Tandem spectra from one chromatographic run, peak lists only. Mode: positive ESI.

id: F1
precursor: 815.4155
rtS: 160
mz_values: [86.0635, 129.0716, 160.0180, 179.0141, 204.0625, 283.1598, 305.1416, 365.1394, 548.2556, 555.2195, 564.3658, 810.7522, 813.4534, 815.4105]
intensity_values: [0.25, 0.20, 0.27, 0.22, 0.28, 0.20, 0.21, 0.24, 0.20, 0.37, 0.23, 0.20, 0.22, 1.00]

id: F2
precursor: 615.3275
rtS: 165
mz_values: [136.0468, 187.0826, 187.1153, 213.1398, 215.1166, 233.0874, 288.1393, 326.2288, 383.2124, 427.2803, 428.2820, 488.2010, 613.3353, 613.3929]
intensity_values: [0.21, 1.00, 0.32, 0.32, 0.22, 0.18, 0.31, 0.28, 0.18, 0.85, 0.45, 0.19, 0.23, 0.34]

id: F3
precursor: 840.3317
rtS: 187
mz_values: [129.1056, 134.0134, 142.0961, 215.1141, 226.1000, 227.1611, 229.1349, 243.1500, 253.1078, 286.1644, 533.2574, 547.2183, 798.3153, 838.3112]
intensity_values: [0.14, 0.12, 0.12, 0.12, 0.21, 0.28, 1.00, 0.14, 0.12, 0.22, 0.13, 0.13, 0.22, 0.13]

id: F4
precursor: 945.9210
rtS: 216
mz_values: [120.0345, 146.0891, 268.1787, 295.1401, 311.2080, 363.1594, 366.1311, 455.1705, 455.3159, 455.3889, 456.3207, 924.4256, 943.9849, 944.1014]
intensity_values: [0.13, 0.22, 0.12, 0.13, 0.12, 0.12, 0.17, 0.16, 0.28, 0.12, 0.26, 0.14, 1.00, 0.20]

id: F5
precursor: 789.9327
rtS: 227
mz_values: [103.0341, 120.0356, 136.0468, 198.1169, 213.0724, 229.1352, 230.1357, 316.1060, 373.1370, 458.2333, 486.2250, 650.3470, 668.3517, 751.3995]
intensity_values: [0.21, 0.20, 0.25, 0.21, 0.20, 1.00, 0.68, 0.48, 0.48, 0.47, 0.40, 0.23, 0.22, 0.23]

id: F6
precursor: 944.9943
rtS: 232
mz_values: [169.0068, 227.0803, 229.0920, 229.1404, 245.1688, 304.0660, 399.1714, 419.1393, 437.2545, 479.2511, 605.2469, 719.0237, 746.0156, 799.4158]
intensity_values: [0.71, 0.72, 1.00, 0.72, 0.87, 0.85, 0.85, 0.84, 0.84, 0.71, 0.72, 0.80, 0.74, 0.72]

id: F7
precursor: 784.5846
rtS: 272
mz_values: [86.0599, 98.9515, 136.0432, 168.0132, 184.0499, 227.0503, 239.2222, 337.0658, 390.8192, 527.3319, 551.1553, 603.5316, 729.5096, 784.5777]
intensity_values: [0.11, 0.08, 0.08, 0.08, 1.00, 0.08, 0.10, 0.08, 0.09, 0.08, 0.08, 0.11, 0.08, 0.09]

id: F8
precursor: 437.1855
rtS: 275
mz_values: [110.0406, 122.0604, 137.1833, 141.0765, 172.0133, 185.0552, 193.0647, 198.9742, 263.1079, 303.1056, 346.6667, 391.0472, 422.1934, 437.1855]
intensity_values: [0.12, 0.08, 0.10, 0.11, 0.10, 0.09, 0.10, 0.09, 0.11, 0.15, 0.09, 0.10, 0.09, 1.00]

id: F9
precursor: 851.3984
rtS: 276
mz_values: [86.0599, 184.0484, 192.1596, 204.0656, 228.1212, 274.1173, 303.1183, 410.4951, 436.1584, 437.1865, 438.1856, 439.1909, 489.7970, 807.9913]
intensity_values: [0.03, 0.06, 0.03, 0.03, 0.03, 0.03, 0.04, 0.03, 0.03, 1.00, 0.35, 0.10, 0.03, 0.04]

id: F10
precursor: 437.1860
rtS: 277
mz_values: [114.9971, 131.1334, 158.0674, 167.0815, 185.0497, 190.1091, 196.0681, 303.1065, 304.1061, 320.9161, 337.0957, 355.2623, 388.3902, 437.1863]
intensity_values: [0.05, 0.06, 0.05, 0.06, 0.05, 0.05, 0.06, 0.28, 0.07, 0.05, 0.05, 0.05, 0.06, 1.00]

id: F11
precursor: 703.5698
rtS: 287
mz_values: [86.0593, 161.1015, 184.0502, 185.0520, 197.1079, 209.0173, 223.9991, 339.2769, 364.2452, 367.1904, 437.1881, 457.2365, 559.5082, 663.2875]
intensity_values: [0.09, 0.09, 1.00, 0.14, 0.09, 0.09, 0.11, 0.28, 0.11, 0.10, 0.23, 0.11, 0.10, 0.08]

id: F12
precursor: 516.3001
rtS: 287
mz_values: [86.0581, 103.0220, 104.0721, 164.9705, 184.0501, 187.0647, 311.2416, 312.2546, 375.1529, 435.0257, 457.2228, 458.2258, 459.2305, 516.2977]
intensity_values: [0.12, 0.14, 0.56, 0.13, 0.42, 0.13, 0.24, 0.20, 0.15, 0.13, 1.00, 0.27, 0.18, 0.17]

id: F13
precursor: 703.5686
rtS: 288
mz_values: [104.0742, 123.1414, 184.0491, 279.2483, 337.2647, 339.2786, 420.2675, 437.1850, 460.0335, 511.1042, 516.2968, 561.5083, 580.0827, 641.4349]
intensity_values: [0.09, 0.06, 1.00, 0.06, 0.11, 0.18, 0.06, 0.17, 0.07, 0.06, 0.06, 0.06, 0.07, 0.06]

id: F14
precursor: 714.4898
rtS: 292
mz_values: [158.9911, 184.0464, 184.0935, 252.2544, 264.2517, 282.2663, 283.1500, 283.2699, 284.2742, 300.2703, 316.3135, 356.1696, 437.1848, 438.1777]
intensity_values: [0.12, 0.16, 0.11, 0.12, 0.15, 1.00, 0.11, 0.28, 0.17, 0.22, 0.15, 0.13, 0.21, 0.17]

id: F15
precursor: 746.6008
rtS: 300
mz_values: [104.0722, 119.0561, 158.8958, 163.9963, 184.0499, 185.0534, 337.0941, 367.7771, 371.1895, 437.1816, 438.1824, 577.5134, 744.5864, 746.6038]
intensity_values: [0.07, 0.04, 0.04, 0.04, 1.00, 0.11, 0.05, 0.04, 0.04, 0.11, 0.07, 0.05, 0.05, 0.10]

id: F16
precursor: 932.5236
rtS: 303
mz_values: [135.0561, 254.0990, 386.8601, 414.2780, 436.2916, 437.1855, 459.2451, 460.2450, 516.9166, 518.3172, 519.3172, 520.2571, 656.5470, 790.5551]
intensity_values: [0.09, 0.10, 0.08, 0.08, 0.11, 0.10, 0.17, 0.10, 0.09, 1.00, 0.39, 0.08, 0.10, 0.10]

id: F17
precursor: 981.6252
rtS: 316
mz_values: [104.0715, 482.3367, 485.2578, 496.3321, 497.3372, 498.3509, 504.3377, 522.3471, 523.3460, 543.9537, 544.3304, 544.4234, 545.2916, 545.3337]
intensity_values: [0.27, 0.10, 0.10, 0.47, 0.09, 0.15, 0.09, 0.20, 0.14, 0.09, 1.00, 0.09, 0.08, 0.40]

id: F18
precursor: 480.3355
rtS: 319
mz_values: [84.8777, 86.0599, 104.0751, 106.9523, 124.9693, 181.0009, 184.0498, 185.0551, 239.2222, 240.0819, 339.2797, 379.2377, 423.2928, 480.3354]
intensity_values: [0.16, 0.19, 1.00, 0.16, 0.64, 0.41, 1.00, 0.25, 0.15, 0.21, 0.59, 0.15, 0.15, 0.36]

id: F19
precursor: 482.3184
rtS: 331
mz_values: [93.0329, 97.0702, 111.0902, 123.9747, 137.1064, 227.1894, 270.2625, 285.2614, 286.2720, 310.2930, 313.2634, 341.2914, 342.2939, 480.5472]
intensity_values: [0.12, 0.11, 0.11, 0.11, 0.11, 0.13, 0.12, 0.15, 0.13, 0.23, 0.29, 1.00, 0.42, 0.12]

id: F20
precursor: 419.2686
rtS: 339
mz_values: [132.0710, 134.0799, 146.8328, 150.0353, 155.0423, 157.0239, 171.0361, 174.0377, 175.1226, 199.0752, 293.1203, 317.3187, 337.1937, 419.2688]
intensity_values: [0.05, 0.06, 0.05, 0.05, 0.09, 0.05, 0.06, 0.05, 0.05, 0.05, 0.13, 0.06, 0.05, 1.00]

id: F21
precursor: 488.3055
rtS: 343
mz_values: [106.0494, 120.9335, 145.9754, 176.9704, 194.9825, 246.0820, 365.2865, 366.2943, 368.2924, 428.2609, 445.2585, 446.2676, 447.2771, 472.4135]
intensity_values: [0.15, 0.13, 0.14, 0.52, 0.17, 0.14, 0.18, 0.13, 0.12, 0.12, 1.00, 0.30, 0.18, 0.14]

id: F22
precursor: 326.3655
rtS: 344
mz_values: [92.9965, 113.0627, 123.9525, 159.0778, 184.1802, 186.0355, 186.1975, 187.2030, 210.8897, 232.0384, 288.2713, 300.9991, 314.9817, 326.3657]
intensity_values: [0.04, 0.04, 0.04, 0.04, 0.10, 0.05, 0.49, 0.11, 0.04, 0.04, 0.04, 0.05, 0.04, 1.00]

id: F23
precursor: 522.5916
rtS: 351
mz_values: [98.9514, 104.0725, 131.0627, 177.0881, 184.0488, 186.0517, 233.1343, 270.2589, 270.3011, 330.1231, 341.2907, 376.2291, 520.5759, 522.5911]
intensity_values: [0.03, 0.03, 0.03, 0.03, 0.14, 0.03, 0.03, 0.10, 0.05, 0.03, 0.03, 0.03, 0.04, 1.00]

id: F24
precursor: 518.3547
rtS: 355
mz_values: [89.0202, 91.0146, 154.9842, 236.2243, 270.2732, 341.2961, 342.2981, 343.2988, 346.3341, 347.3410, 364.3469, 455.3044, 500.3558, 518.3557]
intensity_values: [0.13, 0.14, 0.29, 0.15, 0.13, 0.28, 0.29, 0.31, 1.00, 0.36, 0.29, 0.13, 0.28, 0.20]

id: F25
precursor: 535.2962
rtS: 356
mz_values: [104.0721, 170.1383, 176.9683, 184.0483, 194.9807, 282.2609, 341.2928, 342.2990, 443.2432, 461.2566, 532.3826, 532.5720, 533.3995, 535.2990]
intensity_values: [0.48, 0.16, 0.41, 0.33, 1.00, 0.19, 0.56, 0.17, 0.39, 0.23, 0.35, 0.19, 0.34, 0.39]

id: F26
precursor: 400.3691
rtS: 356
mz_values: [79.0166, 113.0226, 125.0664, 125.0975, 163.0862, 180.9910, 184.0472, 196.2408, 197.0326, 264.2595, 311.2800, 312.2828, 343.2256, 400.3729]
intensity_values: [0.04, 0.04, 0.04, 0.04, 0.04, 0.04, 0.05, 0.04, 0.04, 0.04, 1.00, 0.26, 0.04, 0.05]

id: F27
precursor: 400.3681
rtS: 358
mz_values: [85.0683, 109.0684, 124.9662, 151.0499, 157.0639, 165.1339, 175.9917, 188.1430, 298.2940, 304.9854, 311.2823, 312.2839, 391.3578, 400.3687]
intensity_values: [0.08, 0.09, 0.09, 0.08, 0.09, 0.09, 0.08, 0.09, 0.09, 0.09, 1.00, 0.27, 0.09, 0.09]

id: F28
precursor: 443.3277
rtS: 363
mz_values: [56.9995, 95.0580, 98.9535, 102.0595, 171.1137, 188.1324, 191.0891, 201.0804, 250.1342, 298.2981, 299.3018, 311.2754, 414.9581, 443.3278]
intensity_values: [0.19, 0.14, 0.16, 0.22, 0.53, 0.14, 0.16, 0.16, 0.14, 0.24, 0.15, 0.20, 0.14, 1.00]

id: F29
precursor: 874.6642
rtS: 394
mz_values: [133.0539, 177.0909, 184.0499, 494.5550, 669.6024, 671.6133, 813.5819, 815.5961, 816.5909, 817.6181, 818.5974, 872.5508, 872.6490, 874.6619]
intensity_values: [0.28, 0.31, 1.00, 0.22, 0.31, 0.24, 0.40, 0.54, 0.38, 0.28, 0.21, 0.74, 0.29, 0.36]

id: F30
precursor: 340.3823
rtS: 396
mz_values: [96.9500, 110.0615, 163.0253, 174.1112, 215.0739, 258.1270, 264.2413, 277.0979, 296.1329, 296.3098, 301.2168, 324.3015, 338.3192, 340.3818]
intensity_values: [0.07, 0.08, 0.08, 0.11, 0.05, 0.09, 0.06, 0.05, 0.09, 0.06, 0.08, 0.07, 0.04, 1.00]

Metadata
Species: Homo sapiens
Instrument: maXis
Sample: material: sputum; method: C18 reversed-phase, positive ESI, maXis qTOF
Study: Cross Sectional CF Sputum Samples
Accession: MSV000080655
